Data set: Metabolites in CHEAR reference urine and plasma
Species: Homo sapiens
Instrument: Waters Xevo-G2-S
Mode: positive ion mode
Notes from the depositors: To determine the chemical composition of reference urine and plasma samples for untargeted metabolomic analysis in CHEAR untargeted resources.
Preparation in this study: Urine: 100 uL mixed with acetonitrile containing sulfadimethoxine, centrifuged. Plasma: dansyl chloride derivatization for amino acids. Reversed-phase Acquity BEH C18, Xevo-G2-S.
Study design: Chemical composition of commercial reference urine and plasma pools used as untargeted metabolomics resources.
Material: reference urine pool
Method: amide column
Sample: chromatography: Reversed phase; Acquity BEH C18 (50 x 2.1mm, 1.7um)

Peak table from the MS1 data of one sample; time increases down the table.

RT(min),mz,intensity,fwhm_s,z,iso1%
1.93,100.077,3.7e2,14,-,-
1.94,91.054,1.1e3,21,-,-
1.94,263.099,1.1e3,10,-,-
1.94,250.182,1.1e3,6,-,-
1.94,487.241,7.9e2,6,-,-
1.94,530.211,6.7e2,5,-,-
1.94,509.233,5.7e2,4,-,-
1.94,108.042,3.6e2,5,-,-
1.96,147.077,1.4e3,9,-,-
1.96,548.291,1.1e3,9,-,-
1.96,158.085,6.6e2,8,-,-
1.96,223.100,6.1e2,6,-,-
1.98,144.065,9.1e2,4,-,-
1.98,592.314,8.6e2,7,-,-
2.00,305.129,1.2e3,10,-,-
2.00,134.061,9.6e2,9,-,-
2.00,165.070,9.0e2,7,-,-
2.01,328.242,1.5e3,9,-,-
2.01,218.141,8.5e2,7,-,-
2.01,121.073,6.9e2,9,-,-
2.01,172.116,6.4e2,11,-,-
2.01,213.124,6.0e2,7,-,-
2.03,288.218,1.4e3,7,-,-
2.03,212.103,1.2e3,8,-,-
2.03,208.047,1.1e3,6,-,-
2.03,264.187,8.5e2,11,-,-
2.03,350.227,7.9e2,8,-,-
2.03,211.079,7.3e2,6,-,-
2.03,279.090,6.4e2,6,-,-
2.03,233.164,3.9e2,7,-,-
2.05,199.107,1.6e3,13,-,-
2.05,152.059,1.6e3,9,-,-
2.05,260.152,1.1e3,11,-,-
2.05,766.531,3.6e2,6,-,-
2.06,634.452,1.3e3,6,-,-
2.06,388.260,1.0e3,10,-,-
2.06,121.067,7.6e2,8,-,-
2.06,476.291,7.0e2,6,-,-
2.06,206.126,6.0e2,12,-,-
2.06,139.123,5.9e2,8,-,-
2.06,722.503,5.5e2,9,-,-
2.06,252.069,5.4e2,12,-,-
2.06,556.287,4.4e2,7,-,-
2.06,446.255,4.1e2,10,-,-
2.08,341.064,1.4e3,6,-,-
2.08,199.111,1.4e3,15,-,-
2.08,159.117,1.3e3,7,-,-
2.08,381.153,1.0e3,7,-,-
2.08,214.144,1.0e3,5,-,-
2.08,261.151,9.9e2,10,-,-
2.08,331.232,7.9e2,7,-,-
2.08,520.336,7.1e2,19,-,-
2.08,382.157,6.8e2,9,-,-
2.08,400.269,5.6e2,9,-,-
2.08,117.070,5.1e2,9,-,-
2.08,186.111,3.4e2,6,-,-
2.10,137.045,1.4e3,8,-,-
2.10,199.099,1.4e3,6,-,-
2.10,125.109,1.1e3,9,-,-
2.10,115.053,1.1e3,11,-,-
2.10,590.435,1.1e3,11,-,-
2.10,137.109,8.0e2,7,-,-
2.10,288.163,7.7e2,7,-,-
2.10,156.138,6.2e2,5,-,-
2.10,400.258,3.9e2,7,-,-
2.10,364.199,3.9e2,11,-,-
2.11,131.163,1.6e3,9,-,-
2.11,86.097,1.4e3,19,-,-
2.11,504.204,1.3e3,7,-,-
2.11,328.236,1.3e3,5,-,-
2.11,244.144,1.2e3,8,-,-
2.11,129.056,1.0e3,4,-,-
2.11,711.098,9.7e2,6,-,-
2.11,133.061,9.6e2,23,-,-
2.11,175.115,9.1e2,8,-,-
2.11,473.182,8.9e2,8,-,-
2.11,191.107,5.7e2,5,-,-
2.11,590.408,5.4e2,11,-,-
2.11,767.157,5.2e2,4,-,-
2.11,300.183,5.2e2,17,-,-
2.11,108.083,4.7e2,5,-,-
2.13,344.212,1.2e3,12,-,-
2.13,95.073,1.1e3,5,-,-
2.13,222.112,9.9e2,6,-,-
2.13,288.181,9.1e2,21,-,-
2.13,634.471,8.2e2,6,-,-
2.13,380.204,8.1e2,6,-,-
2.13,444.238,7.6e2,5,-,-
2.13,342.234,7.1e2,8,-,-
2.13,180.099,7.1e2,5,-,-
2.13,274.171,5.3e2,17,-,-
2.13,162.022,4.2e2,6,-,-
2.15,284.182,1.2e3,11,-,-
2.15,137.050,1.0e3,8,-,-
2.15,316.204,9.9e2,8,-,-
2.15,340.180,9.7e2,8,-,-
2.15,183.118,8.7e2,7,-,-
2.15,118.065,8.6e2,26,-,-
2.15,432.294,6.8e2,11,-,-
2.15,346.121,6.1e2,4,-,-
2.15,264.087,5.5e2,8,-,-
2.15,123.092,5.5e2,6,-,-
2.15,97.076,3.4e2,10,-,-
2.16,111.093,1.3e3,8,-,-
2.16,372.259,1.1e3,11,-,-
2.16,356.184,8.3e2,12,-,-
2.16,504.219,7.3e2,10,-,-
2.16,316.180,4.5e2,6,-,-
2.18,305.088,8.5e2,11,-,-
2.18,161.136,6.4e2,22,-,-
2.20,444.189,7.1e2,10,-,-
2.20,312.121,6.9e2,6,-,-
2.20,269.152,6.7e2,6,-,-
2.22,464.214,1.5e3,4,-,-
2.22,392.155,5.6e2,4,-,-
2.22,466.212,4.2e2,10,-,-
2.24,344.232,1.4e3,14,-,-
2.24,484.379,1.0e3,4,-,-
2.24,148.041,1.0e3,10,-,-
2.24,199.086,1.0e3,5,-,-
2.24,137.060,9.1e2,8,-,-
2.24,283.123,8.8e2,8,-,-
2.24,266.110,7.6e2,6,-,-
2.24,302.155,7.6e2,8,-,-
2.24,279.097,6.4e2,16,-,-
2.24,327.202,5.5e2,17,-,-
2.24,84.043,4.8e2,5,-,-
2.24,304.183,4.6e2,5,-,-
2.24,478.192,4.1e2,6,-,-
2.25,278.177,1.3e3,6,-,-
2.25,678.481,8.4e2,24,-,-
2.25,272.118,7.6e2,7,-,-
2.25,239.149,6.9e2,16,-,-
2.25,234.044,6.4e2,5,-,-
2.25,486.384,4.6e2,11,-,-
2.27,432.282,1.5e3,18,-,-
2.27,529.281,1.4e3,4,-,-
2.27,388.249,1.3e3,10,-,-
2.27,174.089,8.6e2,5,-,-
2.27,283.169,6.9e2,7,-,-
2.27,722.506,6.5e2,6,-,-
2.27,389.186,4.9e2,6,-,-
2.27,340.168,4.3e2,5,-,-
2.29,112.044,1.5e3,6,-,-
2.29,476.306,1.3e3,9,-,-
2.29,590.429,1.2e3,7,-,-
2.29,546.396,9.4e2,10,-,-
2.29,371.148,7.6e2,7,-,-
2.29,114.088,7.5e2,8,-,-
2.29,177.082,7.3e2,10,-,-
2.29,154.049,6.8e2,4,-,-
2.29,316.151,6.8e2,13,-,-
2.29,502.384,6.6e2,9,-,-
2.29,116.051,6.3e2,4,-,-
2.29,194.115,5.8e2,14,-,-
2.29,206.123,5.7e2,10,-,-
2.29,86.102,5.6e2,10,-,-
2.29,231.166,5.5e2,9,-,-
2.29,357.131,5.5e2,6,-,-
2.29,574.427,3.7e2,14,-,-
2.29,141.067,3.6e2,4,-,-
2.30,173.092,1.5e3,5,-,-
2.30,175.129,1.1e3,18,-,-
2.30,435.163,9.2e2,8,-,-
2.30,166.125,9.2e2,7,-,-
2.30,330.191,9.0e2,9,-,-
2.30,229.120,6.5e2,11,-,-
2.30,452.176,6.5e2,8,-,-
2.30,276.120,5.2e2,6,-,-
2.30,433.181,4.9e2,10,-,-
2.30,450.195,4.6e2,8,-,-
2.32,450.173,1.6e3,6,-,-
2.32,500.377,1.4e3,23,-,-
2.32,432.185,1.1e3,5,-,-
2.32,128.082,1.1e3,7,-,-
2.32,390.132,8.8e2,12,-,-
2.32,284.197,7.0e2,11,-,-
2.32,500.352,5.6e2,8,-,-
2.32,354.163,5.3e2,10,-,-
2.32,133.067,4.9e2,5,-,-
2.32,769.149,4.6e2,6,-,-
2.32,431.099,4.5e2,7,-,-
2.32,102.092,3.9e2,11,-,-
2.32,344.203,3.7e2,8,-,-
2.34,358.989,1.5e3,7,-,-
2.34,152.145,1.5e3,7,-,-
2.34,206.035,1.3e3,8,-,-
2.34,127.039,1.3e3,9,-,-
2.34,390.143,1.1e3,7,-,-
2.34,427.160,1.1e3,6,-,-
2.34,303.089,9.7e2,6,-,-
2.34,431.122,6.4e2,6,-,-
2.34,107.059,3.1e2,7,-,-
2.36,161.140,7.4e2,10,-,-
2.36,399.163,6.0e2,5,-,-
2.36,310.165,3.8e2,12,-,-
2.37,418.135,3.6e2,6,-,-
2.39,114.055,1.3e3,8,-,-
2.39,404.174,9.1e2,9,-,-
2.39,354.160,8.2e2,4,-,-
